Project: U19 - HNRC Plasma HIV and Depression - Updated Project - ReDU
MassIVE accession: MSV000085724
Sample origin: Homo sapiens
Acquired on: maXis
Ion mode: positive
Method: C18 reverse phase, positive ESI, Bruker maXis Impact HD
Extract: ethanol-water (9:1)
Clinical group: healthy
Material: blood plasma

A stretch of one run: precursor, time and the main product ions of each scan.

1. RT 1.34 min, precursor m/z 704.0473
602.0240 7, 644.0107 100, 645.0066 10

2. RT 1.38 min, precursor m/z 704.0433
602.0181 7, 622.0309 4, 644.0084 100, 645.0145 25, 685.9806 5

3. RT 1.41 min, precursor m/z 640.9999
420.8299 73, 582.0132 42, 602.0249 100

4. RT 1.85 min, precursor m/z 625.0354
331.9531 1, 351.9619 1, 393.9713 3, 413.9777 2, 415.9727 2, 455.9876 2, 475.9938 3, 477.9899 5, 540.0059 13, 541.0081 2, 558.0167 4, 622.0289 100, 623.0319 20

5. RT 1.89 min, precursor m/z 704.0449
602.0251 10, 644.0099 100, 645.0175 13, 646.0104 5

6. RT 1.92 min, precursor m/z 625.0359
331.9537 2, 351.9614 1, 393.9711 3, 413.9778 2, 415.9727 1, 455.9880 2, 475.9947 3, 477.9889 4, 540.0059 12, 541.0093 2, 558.0171 4, 622.0288 100, 623.0320 19

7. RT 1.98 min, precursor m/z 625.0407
331.9537 1, 393.9712 3, 413.9777 2, 415.9728 2, 455.9876 2, 475.9932 3, 477.9897 5, 540.0063 12, 541.0096 2, 558.0176 3, 622.0289 100, 623.0309 19

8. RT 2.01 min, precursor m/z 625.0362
331.9538 1, 351.9615 1, 393.9711 3, 413.9775 2, 415.9737 2, 455.9894 2, 475.9939 3, 477.9898 5, 540.0067 12, 541.0096 2, 558.0175 4, 622.0291 100, 623.0323 19

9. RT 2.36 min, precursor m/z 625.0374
331.9536 1, 351.9610 1, 393.9706 3, 413.9776 2, 415.9733 2, 455.9883 2, 475.9942 3, 477.9898 5, 540.0064 13, 541.0092 1, 558.0169 4, 622.0286 100, 623.0320 19

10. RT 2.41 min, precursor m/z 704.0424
115.0378 4, 582.0350 4, 602.0179 4, 644.0088 100, 645.0187 11, 685.9898 4

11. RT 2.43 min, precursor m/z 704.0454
84.0841 5, 602.0212 13, 622.0367 5, 644.0111 100, 645.0152 16

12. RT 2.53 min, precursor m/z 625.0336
331.9543 1, 351.9628 1, 393.9716 3, 413.9774 2, 415.9741 2, 455.9880 2, 475.9936 2, 477.9897 5, 540.0060 12, 541.0094 2, 558.0175 4, 622.0284 100, 623.0321 19

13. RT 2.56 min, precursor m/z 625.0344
331.9530 1, 351.9597 1, 393.9715 3, 413.9777 2, 415.9740 2, 455.9874 2, 475.9943 3, 477.9897 5, 540.0065 12, 541.0070 2, 558.0169 4, 622.0287 100, 623.0315 20

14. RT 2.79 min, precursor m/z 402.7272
72.0801 6, 73.0856 6, 84.0457 7, 84.0809 15, 101.0718 7, 114.0926 15, 129.1032 27, 130.0857 10, 147.1141 10, 157.0967 9, 159.1137 100, 160.1180 9, 196.1449 19, 197.1290 29, 203.1028 14, 214.1553 17, 224.1381 7, 240.1331 10, 258.1461 22, 326.1714 7, 377.2033 17, 378.2043 9

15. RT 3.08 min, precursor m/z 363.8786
84.0442 8, 84.0817 22, 86.0984 22, 101.1087 7, 113.0739 6, 116.0665 10, 128.1052 7, 129.1018 100, 161.0898 5, 185.1635 12, 197.1330 7, 209.0932 17, 226.1200 10, 240.1343 6, 301.1497 9

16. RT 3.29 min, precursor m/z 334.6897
86.0974 20, 95.0602 5, 110.0710 100, 111.0747 8, 131.0019 4, 136.0860 5, 150.0653 5, 178.1336 7, 197.1027 10, 207.0914 7, 208.0729 5, 218.0934 5, 223.1562 10, 225.1006 27, 234.1334 10, 248.1109 5, 250.1283 5, 251.1487 13, 260.1141 22, 278.1247 20, 290.1595 9, 296.1356 31

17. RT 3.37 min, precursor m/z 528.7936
86.0971 8, 112.0854 5, 116.0728 4, 158.0919 5, 169.1362 4, 175.1206 8, 187.1438 61, 188.1484 12, 215.1366 5, 225.0918 4, 227.1038 7, 229.1190 7, 251.1638 5, 345.2260 9, 355.7014 18, 364.2149 100, 364.7151 29, 365.2201 8, 366.1827 8, 383.2099 5, 484.2939 5, 528.7934 58

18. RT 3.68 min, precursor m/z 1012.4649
234.1424 11, 363.1898 8, 418.1586 9, 429.1854 8, 464.2218 11, 482.2266 14, 492.2814 10, 513.2346 13, 531.2410 15, 532.2451 8, 617.2625 8, 650.3213 13, 651.3215 9, 660.2966 16, 678.3110 12, 679.3199 12, 747.3657 12, 748.3643 10, 844.4227 100, 845.4189 43, 846.4231 8, 995.4320 9

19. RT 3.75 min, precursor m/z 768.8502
145.0594 11, 159.0771 21, 175.1196 18, 187.0717 44, 242.0771 12, 274.1052 27, 313.1146 20, 331.1221 12, 442.1622 11, 445.2508 56, 446.2609 20, 460.1634 22, 517.1866 12, 574.2913 35, 575.2945 15, 645.3343 100, 646.3304 25, 676.3234 14, 758.4205 47, 759.4144 17, 759.8434 14, 768.8517 27

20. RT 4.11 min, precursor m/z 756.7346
70.0656 2, 155.0811 10, 173.1286 10, 174.1294 2, 201.1243 12, 229.1181 14, 245.0904 2, 246.0768 2, 263.1097 3, 269.1230 24, 270.1114 14, 280.1299 12, 287.1361 8, 337.1537 5, 388.1973 2, 389.1819 12, 416.1920 2, 417.1902 4, 434.2035 100, 435.2101 7, 533.2699 3, 622.0250 3

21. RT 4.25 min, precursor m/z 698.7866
72.0816 11, 120.0811 100, 121.0870 9, 131.0835 11, 136.0768 13, 177.0875 70, 207.1120 14, 230.0762 9, 235.1082 8, 240.1302 12, 244.0927 12, 245.0823 6, 249.1616 17, 268.1294 10, 306.1467 9, 324.1546 6, 337.1501 14, 435.1191 7, 497.1971 10, 557.2205 7, 596.1988 7, 644.0103 15

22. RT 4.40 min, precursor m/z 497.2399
109.1034 6, 141.0193 14, 159.1171 14, 193.0332 11, 197.1252 6, 199.1487 26, 200.1485 8, 215.1488 6, 227.1430 16, 228.1505 6, 235.0424 9, 239.1794 27, 245.1559 6, 257.1894 100, 258.1927 29, 267.1731 8, 285.1860 50, 286.1829 10, 303.1936 55, 304.1964 12, 320.1337 38, 321.1362 10

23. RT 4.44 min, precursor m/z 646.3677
129.0693 5, 130.0666 3, 136.0749 11, 137.0817 4, 147.1155 8, 159.0903 6, 184.1085 6, 212.1034 4, 228.1314 3, 237.1216 5, 278.1115 8, 311.0836 4, 331.2374 4, 333.0634 100, 334.0665 34, 335.0607 11, 391.2014 3, 459.2587 4, 481.1335 3, 559.3383 4, 637.8674 4, 644.0102 11

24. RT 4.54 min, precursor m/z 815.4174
110.0716 34, 175.1183 24, 225.0978 29, 304.1040 10, 312.1301 11, 322.1135 22, 340.1271 42, 341.1262 9, 401.2874 9, 409.1460 18, 427.1593 38, 428.1596 11, 522.2324 16, 540.2438 13, 641.2918 10, 705.8890 8, 714.3860 13, 714.8891 9, 806.4031 19, 806.9108 15, 807.4170 8, 815.4159 100

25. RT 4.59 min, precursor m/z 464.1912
137.0620 7, 143.0513 5, 171.0490 4, 203.0695 81, 204.0756 8, 205.0742 4, 288.1590 100, 289.1644 23, 290.1693 6

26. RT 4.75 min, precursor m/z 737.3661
86.0967 100, 102.0542 12, 104.0534 27, 132.1013 11, 215.1402 23, 233.0948 12, 243.1349 16, 245.1861 43, 261.0914 43, 322.1140 13, 340.1261 27, 374.1736 15, 409.1490 17, 427.1556 33, 428.6938 14, 485.2342 33, 485.7367 13, 522.2313 18, 540.2438 27, 615.2763 22, 641.2902 17, 724.3227 12

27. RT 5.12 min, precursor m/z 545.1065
181.0503 100, 182.0531 9, 215.0110 44, 216.0136 3, 217.0071 13, 357.0802 8, 493.9970 2

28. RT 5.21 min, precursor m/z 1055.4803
120.0808 64, 213.0874 34, 217.0841 100, 221.1277 59, 231.0989 78, 235.0898 28, 249.1236 42, 300.1169 76, 302.1478 29, 318.1313 62, 336.1403 68, 429.1623 45, 447.1731 45, 449.2166 39, 536.2493 30, 552.2163 51, 697.3350 38, 766.3539 25, 784.3692 28, 785.3763 27, 877.4301 25, 984.4139 26

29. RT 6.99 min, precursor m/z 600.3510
81.0706 4, 95.0861 3, 97.1001 4, 98.9850 5, 109.1024 4, 140.0700 4, 149.1338 4, 152.0722 7, 155.0110 18, 173.0204 11, 188.0930 8, 220.0349 9, 247.2393 4, 265.2504 4, 276.0642 4, 335.0740 4, 339.2896 100, 340.2930 24, 341.2944 6, 516.3091 13, 517.3099 5, 518.3072 5

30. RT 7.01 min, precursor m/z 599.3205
95.0871 3, 98.9846 5, 121.1026 5, 135.1186 2, 149.1361 2, 155.0109 14, 173.0228 2, 188.0955 2, 220.0380 3, 247.2429 2, 261.0388 2, 265.2512 5, 266.2569 4, 276.0592 2, 335.0777 4, 336.0786 2, 339.2897 100, 340.2953 20, 341.2979 3, 516.3109 6, 517.3107 2, 518.3182 2

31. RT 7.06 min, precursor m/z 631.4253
140.0676 1, 188.0914 2, 317.1792 39, 318.1827 6, 319.1841 1, 319.2250 2, 333.1694 1, 335.1895 100, 336.1945 18, 337.1870 2, 337.2326 2, 339.1836 1, 341.2043 1, 353.2003 83, 354.2029 16, 355.2033 1, 371.2121 2, 595.4011 4, 596.4069 1

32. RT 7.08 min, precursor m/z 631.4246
317.1794 38, 318.1844 8, 319.2258 2, 335.1894 100, 336.1924 21, 337.1533 1, 337.1955 3, 339.1868 2, 341.2028 2, 353.1458 1, 353.1999 60, 354.2047 13, 355.2086 2, 544.3347 2, 595.4027 2, 596.4037 1

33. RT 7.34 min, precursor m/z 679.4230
267.1599 3, 320.2568 3, 325.2105 3, 335.1346 3, 335.2192 3, 341.1793 90, 342.1828 21, 343.1956 5, 343.2275 6, 344.2073 4, 359.1895 100, 360.1923 25, 361.1965 12, 365.1762 5, 367.2332 3, 377.2022 12, 378.2067 6, 379.2184 8, 495.2412 4, 622.0227 4

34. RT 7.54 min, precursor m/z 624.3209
331.9545 1, 351.9604 1, 393.9706 3, 413.9772 2, 415.9738 2, 455.9878 2, 475.9944 2, 477.9882 5, 540.0060 12, 541.0093 2, 558.0177 4, 622.0286 100

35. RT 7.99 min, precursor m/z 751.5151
197.0788 4, 485.0299 3, 751.5196 100

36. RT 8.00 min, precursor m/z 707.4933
517.3124 4, 644.0117 3, 707.4923 100

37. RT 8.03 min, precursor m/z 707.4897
437.1984 3, 707.4911 100

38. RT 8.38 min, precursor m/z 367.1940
95.0837 3, 105.0027 5, 119.0174 4, 123.0097 3, 141.0203 4, 179.0385 5, 193.0406 4, 209.0827 4, 237.0804 4, 311.1319 4, 331.2220 4, 367.1948 100

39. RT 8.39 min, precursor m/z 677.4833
119.0879 4, 179.0661 4, 231.1440 4, 331.2141 4, 350.2597 13, 351.2274 21, 352.2386 4, 353.2640 52, 367.2160 7, 369.2333 6, 373.2079 4, 387.2372 4, 675.4633 5, 677.4807 100

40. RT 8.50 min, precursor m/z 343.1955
211.0646 7, 211.0895 4, 245.0855 5, 343.1943 100

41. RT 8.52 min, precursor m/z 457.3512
457.2938 8, 457.3512 100

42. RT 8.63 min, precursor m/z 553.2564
419.1825 4, 550.6241 32, 551.6308 15, 553.2559 100

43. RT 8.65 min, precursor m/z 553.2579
237.1034 4, 361.2314 5, 419.1924 4, 550.5407 4, 550.6281 28, 551.6177 4, 553.2551 100

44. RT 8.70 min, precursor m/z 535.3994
219.1376 13, 339.2514 100, 340.2527 23, 349.2066 6, 357.2471 5, 499.3420 7, 532.3566 5, 533.3391 5, 533.3807 9, 535.3993 15

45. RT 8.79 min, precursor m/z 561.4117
544.4117 4, 558.3912 5, 559.4011 14, 561.4128 100

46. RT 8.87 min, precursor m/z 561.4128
96.9208 1, 124.0846 1, 247.1703 1, 281.1742 2, 282.1768 1, 283.2019 1, 301.2127 1, 302.2225 1, 335.2228 1, 337.2373 5, 338.2379 1, 339.2478 3, 340.2518 1, 349.1882 1, 460.9532 1, 525.3422 1, 543.4017 3, 544.4064 1, 558.3708 1, 559.1229 1, 559.3976 8, 561.4123 100

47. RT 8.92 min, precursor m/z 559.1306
73.0456 2, 223.0667 4, 224.0658 2, 225.0478 3, 225.0604 4, 227.0407 2, 266.9983 2, 281.1735 4, 283.0561 2, 283.1893 2, 287.0054 8, 299.0752 2, 300.0618 2, 301.0630 5, 301.2150 2, 303.2238 2, 339.2488 4, 357.0696 3, 358.0697 3, 543.4119 2, 557.3769 2, 559.1307 100

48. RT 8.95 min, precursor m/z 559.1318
80.9494 9, 95.0847 4, 227.0427 4, 281.1696 5, 286.0114 5, 300.0649 4, 301.0567 7, 356.0703 5, 358.0740 4, 361.2395 6, 373.0967 5, 557.3863 4, 559.1302 100

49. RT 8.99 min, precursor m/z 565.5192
95.0837 3, 97.0645 2, 97.1012 2, 111.0826 3, 121.1027 4, 123.1188 6, 125.1323 3, 135.1162 2, 149.1315 4, 153.1287 2, 181.1575 3, 247.1663 12, 247.2423 7, 248.1766 2, 265.2520 11, 281.1741 2, 339.2506 100, 340.2544 22, 341.2581 4, 531.4337 2, 562.4196 4, 563.4283 31

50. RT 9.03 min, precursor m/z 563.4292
80.9478 6, 93.0700 4, 135.1200 6, 247.1698 14, 339.2504 100, 340.2552 28, 341.2535 4, 391.3514 6, 560.1339 9, 560.4110 4, 561.1328 10, 561.4084 25, 563.4254 47

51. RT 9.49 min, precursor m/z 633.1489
73.0476 2, 149.0435 1, 223.0652 4, 224.0654 3, 225.0584 4, 226.0591 1, 227.0412 2, 269.0026 1, 285.0091 2, 286.0096 2, 287.0110 2, 299.0619 4, 300.0645 2, 301.0561 3, 355.0707 6, 356.0688 4, 357.0650 9, 358.0689 2, 359.0708 2, 361.0310 3, 373.1003 1, 633.1506 100

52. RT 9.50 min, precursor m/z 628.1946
73.0480 8, 149.0441 8, 223.0629 39, 224.0649 12, 225.0439 16, 266.9980 17, 281.0521 11, 285.0097 28, 286.0090 8, 297.0863 7, 299.0621 37, 300.0630 14, 341.0166 10, 355.0707 100, 356.0717 28, 357.0717 19, 359.0293 16, 360.0304 6, 361.0291 9, 371.1001 18, 373.0979 7, 429.0881 9

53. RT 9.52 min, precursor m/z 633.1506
190.9019 3, 223.0635 6, 224.0705 3, 225.0592 6, 227.0381 3, 268.9951 3, 283.0482 2, 285.0124 7, 287.0095 4, 299.0551 6, 300.0627 2, 301.0623 3, 355.0700 4, 356.0734 3, 357.0676 15, 358.0685 6, 361.0335 3, 362.0207 3, 373.1021 3, 431.0846 3, 631.4677 2, 633.1494 100

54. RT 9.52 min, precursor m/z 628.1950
73.0472 12, 167.0533 9, 207.0332 8, 223.0632 52, 224.0632 10, 225.0441 16, 281.0532 15, 282.0526 9, 285.0104 33, 286.0091 8, 297.0833 11, 299.0635 41, 300.0629 17, 301.0587 12, 355.0702 100, 356.0711 28, 357.0685 21, 359.0312 22, 361.0263 9, 371.1017 16, 372.1027 8, 625.0345 10

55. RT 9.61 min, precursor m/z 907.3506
423.1228 1, 515.2094 1, 739.3940 1, 886.3667 1, 887.3682 1, 904.3842 1, 907.3500 100

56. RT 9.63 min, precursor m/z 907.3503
239.0965 2, 739.3829 3, 887.3606 2, 907.3478 100

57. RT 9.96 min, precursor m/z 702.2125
73.0472 9, 167.0550 10, 223.0639 33, 224.0636 8, 225.0427 14, 281.0524 11, 285.0102 22, 297.0817 9, 299.0619 29, 300.0605 12, 301.0614 8, 341.0147 11, 355.0712 100, 356.0688 31, 357.0690 22, 359.0302 37, 360.0264 12, 361.0294 8, 371.0993 18, 373.0834 9, 429.0853 20, 445.1230 10

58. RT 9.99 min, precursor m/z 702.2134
149.0451 8, 167.0556 8, 223.0638 42, 224.0651 11, 225.0446 16, 266.9994 11, 281.0501 13, 285.0104 25, 297.0825 11, 299.0620 43, 300.0635 10, 341.0182 14, 342.0254 8, 355.0703 100, 356.0699 28, 357.0701 17, 359.0276 42, 360.0289 11, 361.0264 9, 371.1007 22, 372.1022 8, 429.0897 25

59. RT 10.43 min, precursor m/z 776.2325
167.0559 10, 223.0634 30, 224.0636 10, 266.9989 9, 281.0520 17, 285.0099 28, 297.0833 13, 299.0620 45, 300.0626 20, 301.0626 8, 341.0194 12, 355.0701 100, 356.0723 31, 357.0685 22, 359.0295 40, 360.0278 17, 361.0302 11, 371.1017 36, 372.1028 15, 373.0981 10, 429.0895 27, 430.0915 11

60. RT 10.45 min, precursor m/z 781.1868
149.0442 3, 223.0639 7, 224.0646 4, 225.0588 4, 281.0522 5, 285.0112 4, 299.0620 8, 300.0622 4, 301.0586 4, 343.0146 2, 355.0703 13, 356.0706 12, 357.0668 13, 358.0663 5, 359.0313 6, 360.0303 4, 361.0273 3, 371.1013 4, 373.0974 5, 429.0889 3, 431.0848 4, 781.1871 100

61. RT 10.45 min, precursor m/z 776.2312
149.0445 8, 223.0637 30, 225.0447 8, 266.9995 7, 281.0526 11, 285.0096 19, 297.0847 14, 299.0629 41, 300.0629 11, 341.0179 13, 355.0709 100, 356.0702 28, 357.0675 23, 359.0277 32, 360.0284 13, 361.0270 6, 371.1023 27, 372.1046 13, 373.0945 8, 429.0898 21, 430.0865 11, 445.1232 7

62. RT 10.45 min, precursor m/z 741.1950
147.0651 22, 149.0443 33, 164.9203 11, 167.0555 31, 221.0851 17, 225.0435 21, 239.0936 37, 240.0968 11, 281.0511 47, 285.0098 14, 299.0615 100, 300.0637 31, 301.0602 10, 326.9662 11, 341.0165 30, 344.9748 12, 355.0707 25, 359.0293 56, 360.0271 20, 415.0365 31, 416.0367 12, 429.0844 14

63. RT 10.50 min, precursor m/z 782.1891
142.9401 5, 190.9012 8, 282.0495 6, 284.8122 14, 299.0661 7, 342.7758 7, 355.0524 5, 356.0789 7, 357.0685 15, 358.0678 9, 359.0717 8, 372.1042 5, 373.0987 7, 432.0879 5, 782.1900 100
